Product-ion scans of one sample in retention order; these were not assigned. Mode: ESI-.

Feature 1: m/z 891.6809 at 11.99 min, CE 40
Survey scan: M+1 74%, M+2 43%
m/z	Relative
301.801	22
699.561	100
716.276	18
741.608	73
831.654	51

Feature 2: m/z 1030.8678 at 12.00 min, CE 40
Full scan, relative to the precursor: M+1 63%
m/z	Relative
85.053	14
189.024	15
301.794	100
352.917	15
760.963	15
970.820	23

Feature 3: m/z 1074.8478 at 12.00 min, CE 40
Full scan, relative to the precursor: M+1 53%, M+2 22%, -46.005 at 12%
m/z	Relative
301.783	7
393.828	4
450.026	4
760.528	6
942.787	17
998.800	21
1014.828	100

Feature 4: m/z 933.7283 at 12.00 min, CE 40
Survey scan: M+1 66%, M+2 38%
m/z	Relative
177.166	10
301.792	20
468.483	12
700.532	11
741.608	100
873.706	30

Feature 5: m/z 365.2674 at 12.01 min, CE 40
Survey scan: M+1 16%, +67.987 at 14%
m/z	Relative
59.013	29
70.901	9
109.069	8
132.130	8
283.264	100
301.804	11
365.271	44

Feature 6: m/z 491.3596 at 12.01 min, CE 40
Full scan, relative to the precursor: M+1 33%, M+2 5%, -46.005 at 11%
m/z	Relative
57.913	46
59.013	72
73.883	46
181.163	50
301.792	100
389.947	55

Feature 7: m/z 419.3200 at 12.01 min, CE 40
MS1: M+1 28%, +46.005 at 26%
m/z	Relative
59.013	100
74.937	16
89.024	14
301.769	47
301.811	49

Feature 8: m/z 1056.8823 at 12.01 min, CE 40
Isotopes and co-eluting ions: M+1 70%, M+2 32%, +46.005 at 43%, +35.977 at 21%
m/z	Relative
301.787	11
420.036	6
429.287	6
964.660	5
1013.818	8
1025.046	6
1056.872	100

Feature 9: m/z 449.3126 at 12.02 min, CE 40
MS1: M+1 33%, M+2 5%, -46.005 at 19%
m/z	Relative
86.011	100
87.073	86
411.776	74

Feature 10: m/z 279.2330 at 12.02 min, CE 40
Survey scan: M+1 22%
m/z	Relative
96.959	17
279.233	100

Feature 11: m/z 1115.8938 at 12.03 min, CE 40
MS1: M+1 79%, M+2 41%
m/z	Relative
295.164	2
301.786	5
556.452	2
626.147	2
1025.828	8
1055.873	100

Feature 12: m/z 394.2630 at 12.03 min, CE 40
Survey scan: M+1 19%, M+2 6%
m/z	Relative
59.013	54
61.987	100
96.959	16
114.145	14
146.025	14
301.799	26
309.175	36
312.173	23
385.920	14

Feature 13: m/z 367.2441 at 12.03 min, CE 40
m/z	Relative
61.987	35
83.998	16
301.789	100

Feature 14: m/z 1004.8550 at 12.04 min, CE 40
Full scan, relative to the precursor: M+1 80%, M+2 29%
m/z	Relative
69.785	13
790.062	19
944.792	100

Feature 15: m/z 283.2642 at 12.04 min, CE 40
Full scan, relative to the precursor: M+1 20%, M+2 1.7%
m/z	Relative
283.191	1
283.264	100

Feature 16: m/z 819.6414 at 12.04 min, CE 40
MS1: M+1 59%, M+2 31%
m/z	Relative
61.987	9
83.969	8
149.015	7
252.800	7
284.353	8
301.786	14
323.320	8
459.920	7
609.510	12
627.522	100
673.254	8
759.618	42

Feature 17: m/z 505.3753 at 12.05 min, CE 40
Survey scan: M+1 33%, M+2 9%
m/z	Relative
59.013	100
445.354	8

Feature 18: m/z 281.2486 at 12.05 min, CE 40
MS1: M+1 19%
m/z	Relative
281.153	1
281.249	100

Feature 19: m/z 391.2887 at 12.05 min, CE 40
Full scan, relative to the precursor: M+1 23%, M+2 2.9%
m/z	Relative
59.013	100

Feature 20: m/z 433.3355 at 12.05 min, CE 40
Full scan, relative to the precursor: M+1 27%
m/z	Relative
59.013	100
68.985	2
76.933	2
85.107	2
100.997	3
176.874	3
281.980	3
301.806	3

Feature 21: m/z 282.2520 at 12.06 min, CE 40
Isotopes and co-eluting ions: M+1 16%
m/z	Relative
71.068	2
185.014	2
282.252	100

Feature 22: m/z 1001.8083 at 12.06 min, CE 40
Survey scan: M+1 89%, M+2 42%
m/z	Relative
130.051	2
301.794	3
453.127	2
538.549	2
687.491	7
923.782	2
941.785	100

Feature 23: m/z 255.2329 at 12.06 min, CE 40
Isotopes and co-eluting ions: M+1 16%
m/z	Relative
63.806	1
255.233	100

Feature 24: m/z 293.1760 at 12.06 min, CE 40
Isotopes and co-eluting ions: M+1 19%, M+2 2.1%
m/z	Relative
71.013	7
79.956	8
96.959	39
136.088	15
177.091	6
192.115	19
193.159	37
205.122	6
220.147	50
221.154	100
221.180	3
235.132	2
236.105	68
249.185	12
293.178	58

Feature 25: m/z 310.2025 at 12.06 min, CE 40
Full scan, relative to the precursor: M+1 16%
m/z	Relative
70.029	7
96.959	16
98.024	100
248.201	13
266.213	21
290.707	7
301.800	9

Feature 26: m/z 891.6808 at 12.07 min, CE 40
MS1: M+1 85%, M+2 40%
m/z	Relative
106.014	15
287.732	15
301.799	84
699.563	100
728.763	16
741.604	68
831.661	42
875.330	18
887.087	14

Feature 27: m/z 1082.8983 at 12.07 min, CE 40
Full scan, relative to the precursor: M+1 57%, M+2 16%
m/z	Relative
76.106	79
215.051	77
301.775	89
334.814	76
375.399	83
461.089	100
488.434	74

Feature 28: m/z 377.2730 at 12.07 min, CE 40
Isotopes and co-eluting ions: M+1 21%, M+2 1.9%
m/z	Relative
52.695	61
53.261	47
55.167	50
60.366	52
67.197	54
79.368	50
95.713	51
123.064	51
123.082	58
172.674	53
180.630	60
301.804	100

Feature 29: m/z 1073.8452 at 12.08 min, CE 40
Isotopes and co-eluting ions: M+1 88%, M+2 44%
m/z	Relative
143.882	2
146.885	2
273.026	2
301.771	7
301.813	6
515.862	2
759.527	7
941.787	24
997.793	20
1013.826	100
1015.807	4
1067.618	2

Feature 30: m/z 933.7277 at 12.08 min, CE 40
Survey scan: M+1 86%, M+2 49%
m/z	Relative
121.937	7
150.178	8
208.087	8
301.805	11
375.009	7
741.606	100
873.700	40

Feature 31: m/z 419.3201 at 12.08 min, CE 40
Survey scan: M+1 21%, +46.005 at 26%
m/z	Relative
55.130	11
59.013	100
125.809	12
301.800	79

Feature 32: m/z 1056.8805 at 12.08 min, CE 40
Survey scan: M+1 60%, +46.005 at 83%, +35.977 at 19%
m/z	Relative
301.800	7
565.406	3
569.320	3
634.662	3
1013.825	7
1026.835	4
1056.875	100

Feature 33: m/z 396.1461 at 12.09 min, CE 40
m/z	Relative
61.987	20
96.862	4
183.011	26
257.317	4
301.789	7
311.169	100
381.755	4
396.148	15

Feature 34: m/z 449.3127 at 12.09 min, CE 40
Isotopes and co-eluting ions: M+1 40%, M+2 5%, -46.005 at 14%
m/z	Relative
51.786	38
63.214	43
86.628	43
92.922	39
107.991	50
280.542	42
301.790	100

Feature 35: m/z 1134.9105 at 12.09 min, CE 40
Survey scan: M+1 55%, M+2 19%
m/z	Relative
301.779	12
325.093	9
478.979	9
682.170	10
846.833	10
848.978	10
934.854	10
941.787	18
942.600	10
942.791	100
984.743	75
1002.757	38

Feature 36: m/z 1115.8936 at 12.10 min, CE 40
m/z	Relative
301.784	2
801.575	3
1025.824	8
1055.873	100

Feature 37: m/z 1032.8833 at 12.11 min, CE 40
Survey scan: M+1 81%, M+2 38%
m/z	Relative
95.002	85
288.837	79
301.779	99
301.813	100
379.246	74
439.229	74
1008.103	81

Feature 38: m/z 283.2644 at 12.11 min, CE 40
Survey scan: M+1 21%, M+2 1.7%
m/z	Relative
265.254	1
283.264	100

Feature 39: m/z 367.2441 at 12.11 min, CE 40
m/z	Relative
60.030	27
61.987	39
64.019	26
96.959	47
133.012	28
138.004	27
163.853	30
172.897	30
252.719	27
301.776	100

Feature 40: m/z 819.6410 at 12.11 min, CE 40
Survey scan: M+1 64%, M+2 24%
m/z	Relative
61.987	9
301.802	16
309.125	9
625.763	9
627.522	100
759.619	56

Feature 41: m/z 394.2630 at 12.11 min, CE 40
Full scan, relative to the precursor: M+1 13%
m/z	Relative
59.013	66
61.987	100
90.875	11
251.820	12
301.769	13
301.804	15
309.174	35
312.173	28

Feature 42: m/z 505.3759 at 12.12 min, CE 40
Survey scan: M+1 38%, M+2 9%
m/z	Relative
59.013	100
301.798	2
445.354	8

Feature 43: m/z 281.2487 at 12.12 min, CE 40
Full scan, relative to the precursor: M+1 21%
m/z	Relative
281.176	1
281.249	100

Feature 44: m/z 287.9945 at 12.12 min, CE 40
m/z	Relative
59.013	100
158.938	6
203.973	7
227.974	4

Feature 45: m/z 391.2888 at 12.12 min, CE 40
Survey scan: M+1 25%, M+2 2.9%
m/z	Relative
59.013	100

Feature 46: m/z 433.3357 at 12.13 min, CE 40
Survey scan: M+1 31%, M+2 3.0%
m/z	Relative
59.013	100
127.524	3
301.776	3
301.807	2

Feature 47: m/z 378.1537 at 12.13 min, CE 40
m/z	Relative
61.987	100
145.930	10
214.127	12
220.147	27
221.154	38
236.105	29
250.282	11
293.177	38
301.808	14
378.154	56

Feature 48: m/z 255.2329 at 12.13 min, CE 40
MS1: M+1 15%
m/z	Relative
63.806	1
255.233	100

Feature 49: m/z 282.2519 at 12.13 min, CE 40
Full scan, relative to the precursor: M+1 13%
m/z	Relative
51.079	2
234.280	2
276.696	2
282.252	100

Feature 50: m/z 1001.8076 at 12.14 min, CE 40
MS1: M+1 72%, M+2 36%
m/z	Relative
181.089	4
243.093	3
301.801	6
342.759	3
605.789	3
687.488	7
941.784	100

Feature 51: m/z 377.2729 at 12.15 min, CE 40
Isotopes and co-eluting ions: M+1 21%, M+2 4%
m/z	Relative
51.518	16
56.839	20
67.864	18
89.483	18
127.932	20
158.422	20
164.118	19
222.419	19
301.797	100

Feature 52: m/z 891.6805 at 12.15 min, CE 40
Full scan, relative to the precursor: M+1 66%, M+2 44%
m/z	Relative
74.020	14
80.011	14
301.772	61
301.816	42
699.560	100
741.606	58
831.657	51

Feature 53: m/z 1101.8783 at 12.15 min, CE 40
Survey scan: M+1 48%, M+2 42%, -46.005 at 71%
m/z	Relative
198.177	6
238.114	6
301.768	15
301.809	27
480.554	7
544.586	6
867.513	7
1025.837	12
1041.852	12
1055.872	100

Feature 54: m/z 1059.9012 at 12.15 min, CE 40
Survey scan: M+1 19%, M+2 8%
m/z	Relative
84.041	8
150.029	8
154.070	8
172.976	9
174.029	9
301.784	17
518.790	8
518.886	11
759.531	10
997.781	14
1013.827	100

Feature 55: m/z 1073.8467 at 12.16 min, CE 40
m/z	Relative
301.786	9
759.528	7
941.777	9
997.791	23
1013.825	100
1015.797	4

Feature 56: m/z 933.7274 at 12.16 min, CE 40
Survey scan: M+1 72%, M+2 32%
m/z	Relative
292.084	7
301.780	10
550.015	8
741.607	100
873.708	27

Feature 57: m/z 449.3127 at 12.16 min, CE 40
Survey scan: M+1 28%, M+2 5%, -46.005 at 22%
m/z	Relative
85.955	43
216.249	49
301.796	100
440.655	41

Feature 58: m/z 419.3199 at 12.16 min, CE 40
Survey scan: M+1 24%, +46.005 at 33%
m/z	Relative
59.013	100
59.167	15
66.507	14
80.637	13
93.383	16
133.044	15
140.276	15
301.781	19

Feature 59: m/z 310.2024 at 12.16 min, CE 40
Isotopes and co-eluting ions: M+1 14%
m/z	Relative
96.959	18
97.861	5
98.024	100
248.201	10
266.212	20
301.791	5

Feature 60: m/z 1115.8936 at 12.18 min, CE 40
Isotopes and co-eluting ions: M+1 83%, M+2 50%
m/z	Relative
801.577	3
1025.826	8
1055.872	100

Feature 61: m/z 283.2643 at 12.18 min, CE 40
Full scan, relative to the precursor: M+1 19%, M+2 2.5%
m/z	Relative
283.264	100

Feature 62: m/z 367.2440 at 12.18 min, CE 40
m/z	Relative
61.988	23
96.958	22
244.861	17
301.800	100

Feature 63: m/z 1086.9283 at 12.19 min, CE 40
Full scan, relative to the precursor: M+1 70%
m/z	Relative
79.112	61
144.935	63
301.795	100
628.660	65

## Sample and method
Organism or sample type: Homo sapiens
MS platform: Thermo Q Exactive HF hybrid Orbitrap
This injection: strain: A549; treatment: mock infection (DMEM only); material: A549 cells; time: 4 days
Study: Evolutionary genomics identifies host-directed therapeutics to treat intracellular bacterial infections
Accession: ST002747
